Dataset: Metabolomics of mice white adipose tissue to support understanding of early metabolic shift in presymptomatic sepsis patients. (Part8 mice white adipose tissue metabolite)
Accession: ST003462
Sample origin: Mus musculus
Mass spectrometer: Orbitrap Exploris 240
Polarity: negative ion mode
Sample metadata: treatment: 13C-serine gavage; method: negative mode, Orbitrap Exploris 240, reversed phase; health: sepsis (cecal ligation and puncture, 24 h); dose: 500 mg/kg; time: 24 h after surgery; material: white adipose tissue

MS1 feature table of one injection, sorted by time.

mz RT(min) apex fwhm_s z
582.291 6.10 5.1e4 3 -
639.803 6.11 2.0e5 3 2
375.171 6.11 1.3e5 3 -
444.197 6.11 1.0e5 3 -
302.172 6.11 9.9e4 3 -
487.253 6.11 9.0e4 3 -
387.189 6.11 7.8e4 3 -
405.251 6.11 7.4e4 3 -
445.054 6.11 7.4e4 3 -
308.864 6.11 6.7e4 35 -
505.231 6.11 6.3e4 3 -
684.333 6.11 5.2e4 3 -
364.049 6.12 3.0e5 3 -
357.251 6.12 2.8e5 3 -
674.344 6.12 2.0e5 3 2
354.021 6.12 1.3e5 3 -
688.367 6.12 1.0e5 2 -
329.081 6.12 8.6e4 5 -
459.319 6.12 8.6e4 2 -
366.046 6.12 8.2e4 3 -
319.052 6.12 7.3e4 5 -
201.125 6.12 6.3e4 6 -
357.024 6.12 5.7e4 4 -
219.087 6.12 5.2e4 3 -
599.316 6.13 2.4e5 3 2
288.157 6.13 2.3e5 3 1
712.337 6.13 1.2e5 2 -
315.117 6.13 1.2e5 5 -
320.162 6.13 9.6e4 3 -
800.379 6.13 6.6e4 3 -
329.183 6.13 5.8e4 6 -
434.155 6.13 4.6e4 3 -
406.050 6.14 3.0e5 3 -
346.162 6.14 2.3e5 3 1
396.022 6.14 1.8e5 3 -
375.121 6.14 1.1e5 3 -
852.940 6.14 9.5e4 3 2
408.178 6.14 5.8e4 4 -
491.291 6.14 5.2e4 3 -
156.103 6.14 5.0e4 5 -
260.104 6.15 1.9e5 3 -
274.120 6.15 1.7e5 3 -
261.092 6.15 1.7e5 3 -
300.193 6.15 1.6e5 3 -
433.257 6.15 1.5e5 3 -
414.186 6.15 7.6e4 3 -
286.177 6.15 6.5e4 2 -
316.152 6.15 6.3e4 3 -
118.993 6.15 6.1e4 81 -
237.101 6.15 5.5e4 5 -
336.157 6.15 4.7e4 2 -
349.013 6.16 2.7e5 3 1
338.984 6.16 1.2e5 3 -
394.011 6.16 9.9e4 3 -
385.257 6.16 9.8e4 3 -
337.977 6.16 9.0e4 3 -
378.167 6.16 8.9e4 3 -
271.070 6.16 8.5e4 3 -
394.162 6.16 7.6e4 3 -
433.177 6.16 7.4e4 3 -
350.172 6.16 7.0e4 3 -
394.198 6.16 6.8e4 5 -
417.000 6.16 6.5e4 3 -
343.148 6.16 6.0e4 4 -
364.188 6.16 5.3e4 3 -
817.396 6.18 2.9e5 3 2
366.215 6.18 2.2e5 3 -
421.126 6.18 1.6e5 3 -
552.782 6.18 1.4e5 3 -
343.110 6.18 1.0e5 3 -
318.167 6.18 5.9e4 3 -
370.129 6.18 5.5e4 3 -
593.317 6.18 4.9e4 3 -
289.972 6.18 4.8e4 5 -
859.407 6.19 2.2e5 3 2
142.051 6.19 8.9e4 3 -
148.044 6.19 8.4e4 2 -
199.978 6.19 7.8e4 3 -
181.051 6.19 6.2e4 3 -
334.977 6.19 5.9e4 3 -
315.927 6.19 5.9e4 3 -
809.956 6.19 5.6e4 3 -
364.036 6.20 2.6e5 3 1
370.002 6.20 2.4e5 3 -
354.007 6.20 1.9e5 3 -
335.034 6.20 1.1e5 3 -
359.974 6.20 9.9e4 3 -
330.113 6.20 9.5e4 3 -
389.984 6.20 8.8e4 3 -
206.952 6.20 7.0e4 2 -
251.949 6.20 6.7e4 2 -
344.165 6.20 6.5e4 3 -
261.978 6.20 6.5e4 3 -
325.005 6.20 6.4e4 3 -
173.082 6.20 6.1e4 4 -
356.005 6.20 5.9e4 3 -
361.971 6.20 5.6e4 3 -
360.981 6.20 5.5e4 3 -
452.192 6.20 4.6e4 3 -
241.920 6.20 4.5e4 3 -
379.112 6.21 1.9e5 3 -
272.162 6.21 1.1e5 3 -
550.300 6.21 7.9e4 3 -
291.102 6.21 5.6e4 3 -
391.981 6.21 5.0e4 3 -
772.898 6.21 4.5e4 3 -
145.051 6.22 3.2e5 3 -
485.223 6.22 2.0e5 4 1
371.230 6.22 1.6e5 3 -
470.226 6.22 1.3e5 3 -
407.207 6.22 1.2e5 4 -
691.817 6.22 9.0e4 3 2
434.226 6.22 7.1e4 2 -
683.363 6.22 6.9e4 3 2
224.042 6.22 6.8e4 3 -
457.191 6.22 5.5e4 3 -
514.214 6.22 5.5e4 3 -
319.984 6.22 5.4e4 3 -
374.157 6.22 5.3e4 4 -
274.986 6.22 5.1e4 3 -
254.928 6.22 4.6e4 3 -
102.949 6.23 3.1e5 13 -
388.173 6.23 1.0e5 3 -
302.172 6.24 2.2e5 3 -
402.150 6.24 1.3e5 3 -
288.157 6.24 9.8e4 3 -
400.134 6.24 7.7e4 3 -
501.218 6.24 5.9e4 3 -
330.167 6.25 2.1e5 3 1
406.050 6.25 1.6e5 3 -
498.341 6.25 1.4e5 3 -
322.141 6.25 1.3e5 3 -
396.021 6.25 1.1e5 3 -
322.118 6.25 8.8e4 3 -
416.165 6.25 7.9e4 3 -
275.104 6.25 6.1e4 3 -
394.198 6.26 1.4e5 3 -
775.386 6.26 5.8e4 3 -
332.183 6.26 5.7e4 3 -
392.031 6.26 5.7e4 3 -
347.033 6.26 5.6e4 3 -
352.151 6.26 4.8e4 3 -
503.198 6.26 4.7e4 3 -
444.196 6.26 4.5e4 3 -
759.891 6.28 1.1e5 3 2
785.417 6.28 8.2e4 3 -
417.236 6.28 5.6e4 3 -
261.088 6.29 3.0e5 3 -
627.296 6.29 1.2e5 3 -
360.178 6.29 7.8e4 3 -
395.188 6.29 6.5e4 3 -
568.310 6.29 4.6e4 3 -
164.072 6.29 4.4e4 3 -
471.208 6.30 2.9e5 3 -
393.191 6.30 2.0e5 5 -
357.214 6.30 1.2e5 3 -
291.885 6.30 1.2e5 3 -
549.282 6.30 1.2e5 3 -
358.198 6.30 1.1e5 3 -
293.882 6.30 9.7e4 3 -
324.920 6.30 6.7e4 3 -
403.220 6.30 5.2e4 4 -
361.925 6.30 4.7e4 3 -
387.959 6.31 1.4e5 3 -
282.989 6.31 1.4e5 3 -
542.245 6.31 1.0e5 2 -
300.193 6.31 7.7e4 4 -
273.146 6.31 7.5e4 4 -
309.947 6.31 6.3e4 3 -
330.204 6.31 5.8e4 3 -
748.360 6.31 5.4e4 3 -
167.020 6.31 4.8e4 5 -
407.193 6.32 2.2e5 3 -
450.095 6.32 1.9e5 3 -
824.404 6.32 1.3e5 3 2
778.928 6.32 9.8e4 3 2
415.220 6.32 7.7e4 3 -
158.082 6.32 7.6e4 3 -
318.044 6.32 7.4e4 3 -
343.199 6.32 4.6e4 3 -
511.234 6.33 3.3e5 3 2
354.021 6.33 3.2e5 3 -
366.215 6.33 2.7e5 3 -
378.203 6.33 2.7e5 3 -
329.081 6.33 2.7e5 3 -
343.148 6.33 2.3e5 3 -
319.052 6.33 2.2e5 3 -
356.018 6.33 2.1e5 3 -
357.251 6.33 1.7e5 3 -
355.028 6.33 1.7e5 3 1
873.980 6.33 1.7e5 3 2
297.143 6.33 1.6e5 3 -
328.073 6.33 1.6e5 3 -
331.081 6.33 1.3e5 3 -
372.083 6.33 1.3e5 3 -
370.084 6.33 1.3e5 3 -
316.151 6.33 1.3e5 3 -
880.394 6.33 1.1e5 4 2
345.125 6.33 1.1e5 3 -
828.950 6.33 9.3e4 3 2
